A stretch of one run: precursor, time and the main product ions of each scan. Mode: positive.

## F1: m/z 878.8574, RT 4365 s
Peak m/z | norm. int. %
184.0732 | 100
606.5500 | 35
578.5233 | 30
580.5330 | 22
577.5161 | 20
185.0764 | 15
579.5328 | 11
109.1017 | 11
605.5510 | 10
389.8520 | 7
565.5251 | 6
495.8067 | 5
638.4045 | 5
756.2596 | 5

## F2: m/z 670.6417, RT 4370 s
Peak m/z | norm. int. %
652.9186 | 100
391.4413 | 81
374.3603 | 75
614.5497 | 59
317.3066 | 44
285.2999 | 40
392.3731 | 40
318.2055 | 37
460.6674 | 34
244.1700 | 33
626.5029 | 32
319.0592 | 30
613.7155 | 30
373.4135 | 30

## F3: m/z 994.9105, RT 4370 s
Peak m/z | norm. int. %
977.8605 | 100
649.7181 | 31
648.7273 | 22
645.6392 | 13
647.8335 | 12
711.7014 | 11
737.7334 | 7
736.6447 | 6
627.5305 | 5
710.6969 | 5
709.7731 | 4
613.4545 | 4
626.5046 | 4
695.6880 | 4

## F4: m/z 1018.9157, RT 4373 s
Peak m/z | norm. int. %
673.6505 | 100
1001.7797 | 67
735.7493 | 25
651.5634 | 19
736.7577 | 12
737.7821 | 11
738.8297 | 8
624.6284 | 8
733.6770 | 8
719.6372 | 8
623.6819 | 7
1000.4166 | 6
650.7147 | 5
653.6581 | 5

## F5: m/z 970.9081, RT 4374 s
Peak m/z | norm. int. %
952.9871 | 100
954.0061 | 90
601.6063 | 55
713.9196 | 53
602.4708 | 43
687.7045 | 37
951.9797 | 34
714.8182 | 34
688.7001 | 33
686.7882 | 27
603.5667 | 21
527.6335 | 19
639.6696 | 17
619.6764 | 16

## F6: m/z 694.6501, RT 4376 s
Peak m/z | norm. int. %
184.0736 | 100
660.5378 | 68
683.5538 | 64
631.1167 | 63
134.9077 | 59
281.8539 | 57
178.8907 | 56
417.3362 | 56
203.8902 | 56
214.9564 | 55
197.0461 | 55
223.1796 | 54
189.1558 | 49

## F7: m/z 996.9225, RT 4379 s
Peak m/z | norm. int. %
745.5060 | 100
95.0859 | 73
109.1010 | 65
184.0721 | 51
712.6409 | 39
567.2137 | 39
289.2509 | 38
936.4193 | 37
324.9494 | 34
189.1608 | 33
653.6898 | 33
428.2670 | 32
757.6293 | 32
226.8447 | 31

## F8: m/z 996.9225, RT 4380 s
Peak m/z | norm. int. %
979.9048 | 100
979.0376 | 16
648.7650 | 11
649.7551 | 9
978.0764 | 7
674.7868 | 6
675.6241 | 5
647.6937 | 5
737.6472 | 5
936.8143 | 4
641.7449 | 4
612.6783 | 4
627.5432 | 4
697.7291 | 3

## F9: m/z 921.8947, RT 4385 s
Peak m/z | norm. int. %
921.8989 | 100
904.9442 | 36
903.9600 | 12
647.6710 | 10
622.5580 | 9
648.6826 | 7
620.7245 | 6
565.6232 | 5
903.1754 | 5
621.6252 | 5
564.6328 | 5
591.7167 | 4
593.4911 | 4
639.6092 | 3

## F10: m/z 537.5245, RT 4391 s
Peak m/z | norm. int. %
281.2863 | 100
297.2381 | 44
225.1697 | 40
520.1362 | 28
263.3011 | 25
519.5205 | 22
155.0919 | 18
169.1066 | 15
299.1872 | 13
127.0400 | 11
477.7448 | 10
99.0970 | 10
478.9148 | 10
257.2006 | 9

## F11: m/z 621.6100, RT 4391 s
Peak m/z | norm. int. %
364.3412 | 100
365.3881 | 96
183.1726 | 59
338.0175 | 43
234.2973 | 36
211.1779 | 36
170.2094 | 32
279.3074 | 31
363.3752 | 29
289.2669 | 29
276.3121 | 27
323.4031 | 27
335.3499 | 26
320.3767 | 20

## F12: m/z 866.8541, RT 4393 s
Peak m/z | norm. int. %
866.8422 | 100
681.2926 | 13
839.2090 | 12
849.7274 | 9
832.5938 | 8
836.0286 | 8
616.7573 | 8
203.2563 | 5
863.5986 | 5
727.3485 | 4
527.3772 | 4
669.5402 | 4
768.0269 | 4

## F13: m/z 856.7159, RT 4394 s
Peak m/z | norm. int. %
839.0403 | 100
796.3022 | 39
184.0913 | 32
662.7930 | 31
842.0299 | 26
417.1656 | 16
808.5419 | 14
220.1012 | 11

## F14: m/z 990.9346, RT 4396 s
Peak m/z | norm. int. %
691.6596 | 100
690.6729 | 91
973.9111 | 46
578.5693 | 45
689.6686 | 41
717.6694 | 39
605.5594 | 32
579.5514 | 29
604.5561 | 28
606.5653 | 24
716.6954 | 24
607.5693 | 19
577.5352 | 17
688.7424 | 14

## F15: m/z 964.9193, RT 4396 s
Peak m/z | norm. int. %
665.6930 | 100
578.5756 | 84
691.6924 | 79
690.6804 | 78
579.5685 | 77
664.7043 | 75
663.6826 | 38
577.5490 | 37
947.9907 | 24
662.6991 | 14
689.7592 | 12
607.7401 | 11
606.6770 | 10
718.8829 | 6

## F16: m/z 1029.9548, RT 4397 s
Peak m/z | norm. int. %
1013.0201 | 100
1011.0647 | 90
1011.9623 | 84
980.1655 | 83
945.9445 | 74
619.8029 | 73
503.4650 | 68
746.0614 | 59
331.0214 | 51
890.9640 | 51
1001.1299 | 44
769.7327 | 40
692.7300 | 40
453.4467 | 39

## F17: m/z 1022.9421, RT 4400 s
Peak m/z | norm. int. %
1005.9816 | 100
677.6920 | 28
676.8474 | 26
673.7854 | 21
739.8154 | 20
1004.1053 | 18
737.7533 | 17
738.8500 | 16
675.6948 | 15
626.6750 | 11
711.7336 | 10
765.7375 | 10
627.5594 | 8
1005.1163 | 8

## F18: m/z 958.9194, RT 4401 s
Peak m/z | norm. int. %
659.6996 | 100
917.0359 | 81
631.8228 | 72
941.0698 | 71
941.9789 | 64
574.6677 | 50
881.9890 | 44
732.3756 | 44
577.6327 | 42
465.4699 | 42
898.9987 | 41
660.5405 | 41
522.3731 | 36
603.4937 | 36

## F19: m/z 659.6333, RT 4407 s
Peak m/z | norm. int. %
377.4050 | 100
359.3212 | 43
391.4092 | 41
373.3749 | 29
321.3351 | 15
247.2184 | 13
363.4039 | 12
585.6638 | 11
641.7321 | 11
349.3770 | 11
405.4654 | 10
219.2313 | 10
207.2039 | 9
265.2973 | 9

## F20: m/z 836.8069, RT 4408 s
Peak m/z | norm. int. %
828.1156 | 100
696.9491 | 91
816.1221 | 81
820.6140 | 69
599.9045 | 68
798.3582 | 58
354.0994 | 58
201.9068 | 55
822.0690 | 52
739.4318 | 52
476.5688 | 49
410.1107 | 48
818.6456 | 48
793.3505 | 35

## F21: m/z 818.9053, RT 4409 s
Peak m/z | norm. int. %
800.9604 | 100
795.0242 | 72
651.9776 | 58
728.7057 | 31
567.2955 | 29
796.0007 | 28
590.1044 | 25
785.0564 | 20
760.8105 | 17

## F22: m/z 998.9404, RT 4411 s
Peak m/z | norm. int. %
184.0733 | 100
415.0201 | 59
551.3286 | 58
624.5942 | 56
109.1015 | 53
185.9836 | 53
655.1142 | 52
410.1224 | 51
194.8492 | 50
213.0529 | 45
305.3131 | 45
217.7690 | 42
293.1973 | 41
103.0409 | 39

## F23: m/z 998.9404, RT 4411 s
Peak m/z | norm. int. %
982.0172 | 100
980.2759 | 80
981.1066 | 34
671.6396 | 15
647.7585 | 13
699.8264 | 13
725.7089 | 12
631.3567 | 12
649.7048 | 11
716.6606 | 11
839.7024 | 10
963.1880 | 10
958.9657 | 9
602.4825 | 9

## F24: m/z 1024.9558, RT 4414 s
Peak m/z | norm. int. %
1008.0272 | 100
1007.0193 | 22
676.8036 | 17
677.7234 | 15
1006.1733 | 9
964.9384 | 5
994.3884 | 4
724.3478 | 4
703.8506 | 4
612.6375 | 4
737.7113 | 4
969.1769 | 3
966.8772 | 3
639.5518 | 3

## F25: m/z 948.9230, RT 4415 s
Peak m/z | norm. int. %
931.9829 | 100
675.7291 | 49
649.6926 | 33
674.7858 | 27
648.7841 | 20
930.8771 | 10
677.8082 | 8
564.6877 | 8
647.8210 | 7
663.7433 | 5
673.6777 | 5
592.7047 | 4
579.6221 | 4
689.8168 | 3

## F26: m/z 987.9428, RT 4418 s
Peak m/z | norm. int. %
688.7876 | 100
970.9315 | 60
687.7840 | 54
604.6511 | 42
969.8966 | 15
952.9670 | 14
603.7112 | 14
690.9886 | 13
714.7278 | 11
723.5583 | 11
960.9668 | 11
578.6167 | 11
649.8141 | 9
802.7201 | 9

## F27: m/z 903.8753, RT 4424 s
Peak m/z | norm. int. %
647.6797 | 100
563.7642 | 18
886.1096 | 16
604.6255 | 14
675.8617 | 14
603.7197 | 12
888.0157 | 11
537.6838 | 9
565.6175 | 9
635.8422 | 8
579.6325 | 8
901.5828 | 8
621.6949 | 7
846.9045 | 7

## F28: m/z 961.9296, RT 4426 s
Peak m/z | norm. int. %
959.9644 | 100
673.5634 | 66
864.7859 | 45
689.5032 | 43
944.5359 | 39
679.7633 | 38
771.1945 | 34
915.9658 | 33
832.0210 | 32
958.6226 | 32
583.6089 | 31
314.3911 | 25
537.7505 | 25
633.6456 | 20

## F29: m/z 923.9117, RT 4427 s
Peak m/z | norm. int. %
906.9552 | 100
905.7789 | 81
650.7156 | 67
664.5992 | 25
623.7279 | 23
811.8772 | 23
649.7905 | 21
624.7589 | 18
578.5873 | 17
566.5156 | 16
648.5088 | 14
538.6641 | 12
887.9093 | 12
622.6672 | 12

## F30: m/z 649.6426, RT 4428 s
Peak m/z | norm. int. %
393.4029 | 100
281.3015 | 75
375.4208 | 54
225.2000 | 53
391.4167 | 40
631.7374 | 32
253.2875 | 31
197.2223 | 28
267.3311 | 26
366.3314 | 26
409.4315 | 24
155.1085 | 22
239.2123 | 22
210.9599 | 17

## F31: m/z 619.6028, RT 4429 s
Peak m/z | norm. int. %
363.3306 | 100
601.4243 | 65
309.3710 | 49
281.3521 | 34
179.1730 | 23
155.1620 | 21
149.1646 | 19
576.3260 | 17
289.2498 | 16
563.6096 | 15
193.1681 | 15
602.3354 | 14
365.4110 | 13
151.1306 | 13

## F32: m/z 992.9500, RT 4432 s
Peak m/z | norm. int. %
693.7322 | 100
692.7112 | 96
578.5504 | 89
719.7357 | 84
579.5632 | 63
718.7284 | 58
691.7052 | 57
690.7302 | 44
607.6023 | 37
606.6016 | 36
577.6165 | 33
975.9839 | 18
664.7842 | 13
605.6525 | 12

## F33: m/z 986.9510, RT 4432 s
Peak m/z | norm. int. %
687.7079 | 100
969.8671 | 59
603.5103 | 46
659.7227 | 20
631.5911 | 13
689.7764 | 11
713.7605 | 10
601.5889 | 9
967.8671 | 8
577.6841 | 6
715.7449 | 6
703.7365 | 6
951.6278 | 5
686.2771 | 4

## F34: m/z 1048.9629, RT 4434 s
Peak m/z | norm. int. %
1031.4691 | 100
710.7219 | 75
740.7933 | 59
765.7455 | 56
766.7729 | 52
738.8170 | 42
1022.4371 | 34
653.7040 | 32
989.7173 | 29
709.7841 | 28
1008.1584 | 27
610.0078 | 25
805.7932 | 21
741.6847 | 20

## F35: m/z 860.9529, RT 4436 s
Peak m/z | norm. int. %
184.0732 | 100
185.0767 | 15
186.0770 | 12
536.4974 | 3
197.2198 | 3
790.2764 | 3
195.9259 | 3
154.9100 | 3
455.2632 | 3
522.2073 | 3
341.3737 | 3
183.7942 | 3
294.7740 | 3
143.8630 | 3

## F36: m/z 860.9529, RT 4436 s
Peak m/z | norm. int. %
843.7488 | 100
842.7760 | 87
825.8331 | 32
184.0838 | 27
824.1628 | 27
802.5947 | 24
607.4484 | 22
787.1010 | 22
603.7828 | 22
390.2512 | 20
838.1945 | 19
736.6198 | 18
767.8865 | 17
604.6419 | 16

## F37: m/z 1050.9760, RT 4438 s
Peak m/z | norm. int. %
1033.0228 | 100
976.9738 | 26
1007.3229 | 19
1029.2391 | 19
785.8994 | 17
607.6409 | 16
1049.0270 | 16
1008.1436 | 16
1034.1696 | 15
1010.5273 | 14
715.0945 | 13
1009.3888 | 13
643.6907 | 11
629.5562 | 11

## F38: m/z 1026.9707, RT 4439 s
Peak m/z | norm. int. %
1009.9363 | 100
1009.0403 | 17
677.8251 | 12
1008.1357 | 8
676.8007 | 7
727.7983 | 6
966.8940 | 5
676.1637 | 5
743.7318 | 4
1010.7234 | 3
613.8220 | 3
642.6166 | 3
753.7134 | 3
742.6874 | 3

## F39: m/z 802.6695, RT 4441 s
Peak m/z | norm. int. %
183.9989 | 100
784.7725 | 8
770.7867 | 6
529.5593 | 4
185.1006 | 3
540.3853 | 3
785.5209 | 3
424.3772 | 3
742.5280 | 3
661.7637 | 2
778.6255 | 2
729.9513 | 2
738.2777 | 2
634.5415 | 2

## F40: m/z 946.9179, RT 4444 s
Peak m/z | norm. int. %
928.6774 | 100
909.6814 | 80
929.6464 | 72
905.0090 | 60
927.9043 | 53
631.5916 | 51
910.7766 | 50
834.6409 | 49
678.7754 | 40
892.9668 | 40
695.2837 | 36
902.1493 | 34
387.3959 | 34
919.1002 | 30

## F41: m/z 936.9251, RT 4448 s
Peak m/z | norm. int. %
919.1218 | 100
663.7678 | 40
876.5363 | 38
901.9989 | 25
635.6033 | 21
824.6627 | 15
723.6708 | 14
890.7120 | 11
920.5503 | 11
537.7892 | 9
896.1349 | 9
928.3854 | 9
907.0862 | 8
634.8441 | 8

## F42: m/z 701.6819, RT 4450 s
Peak m/z | norm. int. %
391.4740 | 100
373.4043 | 53
401.4503 | 44
307.3268 | 33
289.2468 | 23
683.6924 | 21
247.3097 | 15
363.4152 | 12
335.3151 | 8
233.2621 | 8
205.2100 | 8
165.1210 | 7
275.2682 | 7
191.0968 | 7

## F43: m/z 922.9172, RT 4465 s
Peak m/z | norm. int. %
905.9476 | 100
904.5702 | 97
862.9871 | 43
810.8236 | 36
862.0984 | 32
577.6230 | 31
905.2412 | 31
649.6844 | 26
894.9756 | 25
617.4476 | 24
900.3445 | 23
880.9709 | 21
882.3412 | 21
865.7974 | 19

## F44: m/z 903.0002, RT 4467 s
Peak m/z | norm. int. %
603.5515 | 100
885.8959 | 47
884.8914 | 20
843.6221 | 12
605.6642 | 10
601.5328 | 9
629.6689 | 8
620.4161 | 7
577.5713 | 7
575.6635 | 6
604.3818 | 5
868.0358 | 4
578.4027 | 4
858.1833 | 4

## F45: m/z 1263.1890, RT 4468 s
Peak m/z | norm. int. %
1247.3914 | 100
1218.2373 | 72
1219.7904 | 67
1246.5547 | 63
1245.5804 | 39
1204.2378 | 36
1203.0764 | 35
1241.2516 | 33
1154.1298 | 32
631.7130 | 28
1133.0339 | 27
885.6359 | 25
1136.0016 | 25
1202.3076 | 24

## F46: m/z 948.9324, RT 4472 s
Peak m/z | norm. int. %
930.9346 | 100
931.9583 | 41
917.0677 | 36
649.6097 | 25
875.2189 | 22
675.7857 | 22
940.0912 | 20
664.7507 | 19
837.8336 | 16
906.4027 | 15
603.6013 | 15
662.7686 | 14
902.7422 | 14
730.9753 | 12

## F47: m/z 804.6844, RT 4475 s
Peak m/z | norm. int. %
183.9149 | 100
786.6226 | 9
591.4303 | 7
787.6273 | 5
184.8947 | 4
663.5887 | 3
784.7646 | 2

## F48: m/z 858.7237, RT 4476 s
Peak m/z | norm. int. %
183.9977 | 100
840.8506 | 35
184.9925 | 22
841.6022 | 21
186.0280 | 8
798.9695 | 4
819.9446 | 4
827.0991 | 3
674.6173 | 3
822.7087 | 3
673.5348 | 3
539.4794 | 3
410.3363 | 3
504.4129 | 3

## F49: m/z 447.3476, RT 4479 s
Peak m/z | norm. int. %
289.0582 | 100
141.0723 | 62
307.1294 | 33
99.0808 | 9
148.9741 | 6
429.4229 | 6

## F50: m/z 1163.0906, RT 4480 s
Peak m/z | norm. int. %
1123.4315 | 100
1106.0392 | 80
600.8767 | 75
755.8942 | 65
1146.2322 | 57
1144.6615 | 55
1145.3436 | 54
955.1653 | 51
1120.2583 | 50
964.1251 | 50
1117.4827 | 50
1051.1437 | 49
612.6155 | 43
394.4635 | 43

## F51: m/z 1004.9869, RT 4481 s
Peak m/z | norm. int. %
987.9973 | 100
731.7931 | 31
705.7466 | 24
649.7887 | 18
730.8485 | 17
987.0015 | 14
677.6672 | 12
704.8979 | 11
621.6738 | 11
648.7020 | 11
676.6709 | 9
969.9764 | 9
703.7747 | 7
592.6259 | 7

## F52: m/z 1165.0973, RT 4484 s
Peak m/z | norm. int. %
1147.2687 | 100
862.8132 | 79
696.5237 | 35
864.0161 | 34
1091.3182 | 32
1131.6892 | 31
1162.2384 | 27
1116.7997 | 27
1104.7520 | 24
618.6989 | 23
1045.7509 | 22
1092.4589 | 21
1118.3094 | 21
1119.6542 | 20

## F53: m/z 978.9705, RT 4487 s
Peak m/z | norm. int. %
705.7416 | 100
961.3311 | 70
962.0479 | 48
918.7616 | 47
960.2334 | 38
704.8940 | 32
719.7234 | 26
651.6458 | 24
691.6504 | 23
943.7352 | 22
690.5867 | 21
677.7361 | 21
679.9233 | 19
692.7754 | 19

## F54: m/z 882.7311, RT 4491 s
Peak m/z | norm. int. %
184.0407 | 100
864.7625 | 28
616.5597 | 11
614.6293 | 10
849.7883 | 9
770.8983 | 9
822.7975 | 8
847.1479 | 7
842.0078 | 7
865.8436 | 7
599.6503 | 6
600.6958 | 6
625.6299 | 6
797.6844 | 5

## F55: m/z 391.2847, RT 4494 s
Peak m/z | norm. int. %
279.1005 | 100
148.9774 | 90
113.0776 | 30
261.0195 | 24
166.9556 | 19
373.3341 | 3

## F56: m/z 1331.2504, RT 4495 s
Peak m/z | norm. int. %
1315.2416 | 100
1314.0258 | 24
1273.4142 | 10
597.5331 | 10
892.0363 | 10
620.5938 | 9
1288.2990 | 9
1282.2418 | 9
1304.3153 | 8
451.5251 | 8
1029.0686 | 8
737.6680 | 7
892.8572 | 7
1296.4226 | 6

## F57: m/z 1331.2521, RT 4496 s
Peak m/z | norm. int. %
1314.4843 | 100
1313.5350 | 98
585.7517 | 39
1244.3344 | 36
1277.4246 | 35
986.0276 | 35
665.6084 | 28
1231.7593 | 24
509.4367 | 21
832.0397 | 20
1271.1292 | 19
1289.4233 | 19
721.7857 | 18
1267.4839 | 18

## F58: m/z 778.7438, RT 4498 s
Peak m/z | norm. int. %
184.0730 | 100
185.0768 | 22
106.8863 | 7
385.9431 | 7
343.3544 | 6
94.0985 | 6
738.6264 | 6
469.2761 | 5

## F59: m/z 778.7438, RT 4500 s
Peak m/z | norm. int. %
760.6036 | 100
184.0586 | 64
720.6956 | 45
744.8309 | 43
185.1118 | 37
714.4537 | 32
750.9141 | 31
756.9055 | 30
385.1526 | 30
762.9545 | 28
589.7017 | 27
456.3658 | 24
744.0255 | 24
719.6243 | 22

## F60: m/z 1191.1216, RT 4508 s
Peak m/z | norm. int. %
890.0302 | 100
1173.2750 | 85
1174.1113 | 63
918.0881 | 48
1148.4877 | 48
1150.4252 | 48
1149.2573 | 30
1161.3234 | 29
683.7139 | 29
1175.4817 | 29
904.9353 | 27
1079.2542 | 26
1009.1252 | 24
1119.0880 | 24

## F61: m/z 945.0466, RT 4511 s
Peak m/z | norm. int. %
928.0458 | 100
927.3011 | 66
926.3691 | 51
761.5852 | 31
909.7644 | 21
936.8792 | 19
887.0277 | 17
908.7051 | 15
900.1368 | 14
566.0874 | 14
845.0405 | 14
913.6754 | 13
643.5948 | 13
642.4260 | 12

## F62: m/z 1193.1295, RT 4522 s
Peak m/z | norm. int. %
1175.0820 | 100
1137.4122 | 81
1151.3685 | 81
1037.8792 | 60
1174.2096 | 59
1056.6063 | 54
1164.0256 | 51
516.4584 | 48
986.9080 | 46
1176.2903 | 43
1149.7963 | 41
1162.5460 | 41
1020.7917 | 39
523.6658 | 38

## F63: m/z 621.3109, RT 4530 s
Peak m/z | norm. int. %
603.1592 | 100
604.2974 | 90
565.3051 | 83
433.1706 | 31
509.3055 | 24
561.3608 | 22
563.5961 | 19
427.0989 | 14
533.6274 | 14
516.4467 | 13
562.4849 | 10
596.5984 | 10
395.3286 | 10
593.7448 | 9

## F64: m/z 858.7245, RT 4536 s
Peak m/z | norm. int. %
184.0052 | 100
841.5582 | 21
185.0567 | 14
840.7859 | 13
717.7736 | 9
186.0580 | 7
839.7961 | 4
814.7926 | 3
798.9111 | 2
787.8772 | 2

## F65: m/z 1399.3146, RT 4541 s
Peak m/z | norm. int. %
1383.5610 | 100
1382.7227 | 54
1381.5480 | 18
1301.2825 | 17
1344.5903 | 16
570.5579 | 15
1287.4813 | 14
1120.8827 | 13
1237.2987 | 12
1029.1886 | 11
1342.4167 | 11
710.7198 | 10
1300.4784 | 9
1054.1044 | 9

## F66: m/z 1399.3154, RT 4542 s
Peak m/z | norm. int. %
1382.2760 | 100
1298.6704 | 58
1381.5291 | 45
885.8962 | 36
1027.9028 | 32
1146.7607 | 30
1376.6011 | 29
751.8492 | 28
1383.5497 | 28
954.0356 | 26
667.6824 | 26
1346.6595 | 25
1232.6078 | 25
723.6249 | 20

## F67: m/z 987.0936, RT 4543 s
Peak m/z | norm. int. %
969.8942 | 100
687.7111 | 42
603.5930 | 24
968.8855 | 17
970.6877 | 8
926.7278 | 7
942.8079 | 6
927.7059 | 6
801.1847 | 6
659.7556 | 6
957.8013 | 6
899.8954 | 6
575.6963 | 5
388.1635 | 5

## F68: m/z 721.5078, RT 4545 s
Peak m/z | norm. int. %
183.9786 | 100
703.5355 | 42
661.3765 | 33
704.4738 | 22
185.0681 | 18
702.5956 | 14
689.3517 | 10
712.7117 | 8
594.4320 | 8
677.4937 | 7
493.4798 | 6
511.3307 | 6
645.6317 | 6
595.5069 | 6

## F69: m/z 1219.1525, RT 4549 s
Peak m/z | norm. int. %
917.9235 | 100
1201.4291 | 56
1200.7078 | 32
1175.5408 | 15
1159.1512 | 15
1163.0924 | 14
1107.2708 | 12
856.4819 | 11
1216.4032 | 10
1177.3021 | 10
1157.5182 | 10
946.8245 | 10
1033.2350 | 9
974.8546 | 9

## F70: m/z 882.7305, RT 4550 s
Peak m/z | norm. int. %
184.0070 | 100
864.3923 | 10
865.3374 | 7
616.5490 | 7
823.7057 | 7
184.9992 | 6
822.4532 | 5
600.5237 | 5
410.3365 | 4
770.9408 | 4
614.5105 | 4
599.5836 | 4
869.6229 | 3
866.0959 | 3

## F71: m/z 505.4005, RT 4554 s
Peak m/z | norm. int. %
487.4287 | 100
488.3575 | 54
497.0334 | 23
445.3549 | 22
447.0718 | 15
469.4507 | 10
429.2933 | 7
463.5139 | 6
477.5265 | 6
470.2977 | 6
461.3658 | 5
435.4135 | 5
379.2951 | 4
489.1600 | 4

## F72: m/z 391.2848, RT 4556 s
Peak m/z | norm. int. %
279.1103 | 100
148.9661 | 76
113.0434 | 26
260.9865 | 21
166.9651 | 17
71.0925 | 6
373.2318 | 3

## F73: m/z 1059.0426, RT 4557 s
Peak m/z | norm. int. %
1054.4501 | 100
1040.9014 | 87
1017.1836 | 55
757.3511 | 52
491.8036 | 48
868.5819 | 48
1010.2118 | 48
1041.5322 | 46
1056.3954 | 40
1018.2554 | 37
635.4169 | 32
806.6680 | 32
483.3991 | 30
738.2719 | 28

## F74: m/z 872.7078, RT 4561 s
Peak m/z | norm. int. %
184.0036 | 100
855.7255 | 41
687.8622 | 15
854.7592 | 15
599.6362 | 8
573.3507 | 6
575.6260 | 6
813.6935 | 5
854.1527 | 5
185.1306 | 4
601.6376 | 4
577.6853 | 4
827.0011 | 3
845.4907 | 3

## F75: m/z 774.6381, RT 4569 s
Peak m/z | norm. int. %
183.9505 | 100
756.6062 | 12
757.5753 | 4
731.7550 | 3
714.4226 | 3
426.2294 | 3
753.1921 | 2
505.2677 | 2
490.3850 | 2
662.5575 | 2

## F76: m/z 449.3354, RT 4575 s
Peak m/z | norm. int. %
431.3605 | 100
389.2176 | 28
291.2289 | 16
290.1891 | 14
432.4641 | 12
407.2578 | 11
289.3192 | 10
308.1781 | 9
142.1718 | 9
309.2445 | 9
403.1842 | 8
390.3267 | 8
319.2563 | 6
421.3993 | 6

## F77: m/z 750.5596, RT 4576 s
Peak m/z | norm. int. %
184.0732 | 100
185.0769 | 17
387.2890 | 9
400.9983 | 7
186.0773 | 6
361.2741 | 4
390.2807 | 3

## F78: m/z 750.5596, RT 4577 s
Peak m/z | norm. int. %
390.3267 | 100
184.0108 | 99
364.2691 | 93
732.5664 | 89
731.8694 | 44
387.3372 | 42
733.5195 | 39
537.2717 | 26
185.1568 | 26
689.8998 | 24
392.4357 | 24
741.5468 | 21
361.3208 | 21
692.3009 | 19

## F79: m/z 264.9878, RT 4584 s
Peak m/z | norm. int. %
222.9765 | 100
223.9781 | 48
264.9869 | 45
224.9787 | 18
221.9924 | 8
241.9873 | 3
247.9717 | 3

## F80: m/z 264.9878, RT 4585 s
Peak m/z | norm. int. %
247.1696 | 100
246.2358 | 18
207.1439 | 13
205.1283 | 12
167.1204 | 8
219.1599 | 8
191.2444 | 8
123.1434 | 8
248.1428 | 7
223.1523 | 7
137.1231 | 7
237.1644 | 7
229.1753 | 6
186.9916 | 5

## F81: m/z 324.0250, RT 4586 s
Peak m/z | norm. int. %
263.9983 | 100
264.9568 | 52
306.2551 | 22
307.1010 | 10
266.9650 | 4
289.2793 | 4
278.2316 | 3
281.1919 | 3
288.1169 | 2
266.0421 | 2
287.3030 | 2
282.2722 | 2
179.2317 | 2
292.1099 | 2

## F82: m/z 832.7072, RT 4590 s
Peak m/z | norm. int. %
183.9896 | 100
185.0076 | 28
815.7175 | 14
814.6819 | 11
355.1533 | 10
186.0494 | 9
801.9069 | 5
795.9305 | 4
281.0492 | 3
791.6329 | 3
691.8192 | 3
687.7593 | 3
409.0699 | 3
648.2994 | 3

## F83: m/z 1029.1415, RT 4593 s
Peak m/z | norm. int. %
1012.1290 | 100
1011.0352 | 72
970.0309 | 10
983.3892 | 9
878.6874 | 8
635.1766 | 8
971.5081 | 8
998.6879 | 8
647.7262 | 7
659.7222 | 7
992.2747 | 6
968.9561 | 6
987.8984 | 6
478.3291 | 6

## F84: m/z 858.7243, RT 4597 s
Peak m/z | norm. int. %
184.0325 | 100
185.0793 | 20
841.4397 | 16
186.0781 | 9
840.5121 | 8
717.7791 | 6
823.5273 | 3
594.6350 | 3

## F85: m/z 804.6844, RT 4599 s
Peak m/z | norm. int. %
184.0244 | 100
591.3610 | 6
787.6533 | 6
663.5513 | 5
185.0512 | 4
786.5609 | 4

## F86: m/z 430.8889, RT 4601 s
Peak m/z | norm. int. %
320.9271 | 100
318.9381 | 54
208.9072 | 12
413.3097 | 5
210.9295 | 4
412.2844 | 2

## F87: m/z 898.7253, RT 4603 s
Peak m/z | norm. int. %
881.5959 | 100
183.9876 | 51
880.4806 | 24
601.5978 | 21
863.7771 | 15
599.6246 | 15
838.2876 | 6
786.0562 | 6
715.8060 | 5
861.0953 | 5
577.5618 | 5
810.6681 | 5
603.6545 | 5
890.2894 | 5

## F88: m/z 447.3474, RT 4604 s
Peak m/z | norm. int. %
289.0712 | 100
141.0256 | 63
307.1392 | 30
85.0616 | 11
99.0591 | 9
429.3566 | 7
148.9881 | 5
430.2792 | 3

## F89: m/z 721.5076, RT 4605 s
Peak m/z | norm. int. %
184.0193 | 100
703.6685 | 42
702.8381 | 26
661.4941 | 25
704.5867 | 18
691.0052 | 15
185.0590 | 13
595.4926 | 12
685.6426 | 9
662.4972 | 8
580.5748 | 8
676.3224 | 7
712.1630 | 6
692.8214 | 6

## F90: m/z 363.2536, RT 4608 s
Peak m/z | norm. int. %
247.0351 | 100
345.2324 | 55
302.9651 | 32
149.0315 | 26
265.1695 | 19
346.2801 | 16
305.0385 | 9
195.1769 | 8
317.2048 | 7
307.1526 | 7
327.2588 | 6
321.2751 | 6
304.1774 | 5
331.1221 | 4

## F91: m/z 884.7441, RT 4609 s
Peak m/z | norm. int. %
184.0632 | 100
866.7335 | 42
867.7695 | 32
825.7888 | 15
185.2045 | 9
826.9083 | 9
824.7045 | 7
849.2233 | 6
395.0995 | 6
846.9878 | 5
533.4449 | 5
840.3035 | 5
875.5664 | 5
618.0624 | 5

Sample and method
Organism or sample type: Homo sapiens
Acquired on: LTQ Orbitrap Velos
This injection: material: cultured lung cells, lipid extract; extract: MPLEx chloroform/methanol, organic phase (lipids); treatment: pandemic H1N1 influenza virus (Cal04); time: 12 h; strain: Calu-3; method: lipidomics LC-MS/MS, positive mode, C18 column, LTQ Orbitrap Velos
Title: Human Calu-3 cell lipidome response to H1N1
